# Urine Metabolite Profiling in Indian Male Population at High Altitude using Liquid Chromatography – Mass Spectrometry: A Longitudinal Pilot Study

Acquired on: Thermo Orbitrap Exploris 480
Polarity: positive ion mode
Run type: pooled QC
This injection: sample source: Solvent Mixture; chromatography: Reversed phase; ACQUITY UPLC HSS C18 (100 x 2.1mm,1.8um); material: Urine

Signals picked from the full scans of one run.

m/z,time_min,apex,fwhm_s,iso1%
102.1277,0.03,4.9e6,3,-
105.0335,0.17,5.1e6,5,-
102.1277,0.17,4.9e6,8,-
102.1277,0.21,5.1e6,6,-
105.0335,0.26,5.2e6,5,-
102.1277,0.33,5.1e6,4,-
113.9637,0.33,2.6e6,24,-
105.0335,0.39,5.3e6,5,-
102.1277,0.39,4.9e6,4,-
102.1277,0.51,5.0e6,9,-
118.0863,0.53,2.9e6,12,-
105.0335,0.54,5.4e6,8,-
179.0181,0.59,2.3e6,3,-
124.0356,0.62,1.5e7,4,15
171.0419,0.64,1.9e7,6,15
165.0622,0.64,7.9e6,5,15
319.0048,0.64,7.3e6,6,13
219.9844,0.64,5.7e6,5,-
458.9386,0.64,2.8e6,5,33
125.0364,0.64,2.5e6,6,-
141.0509,0.64,2.5e6,5,-
244.9977,0.64,2.4e6,5,-
148.9850,0.64,2.3e6,5,-
218.9837,0.66,2.0e7,5,-
284.0215,0.66,1.8e7,5,21
205.0245,0.66,1.7e7,6,-
190.0477,0.66,1.6e7,6,9
257.9773,0.66,1.4e7,5,7
265.0157,0.66,1.4e7,5,25
163.0027,0.66,1.4e7,6,-
276.9831,0.66,1.4e7,5,8
143.9969,0.66,1.4e7,5,-
146.0299,0.66,1.2e7,5,-
442.9610,0.66,1.2e7,5,-
165.0357,0.66,1.1e7,6,14
161.0520,0.66,1.1e7,6,6
200.9731,0.66,9.4e6,5,23
167.0128,0.66,8.8e6,5,-
198.9401,0.66,8.4e6,5,-
234.9612,0.66,8.4e6,5,-
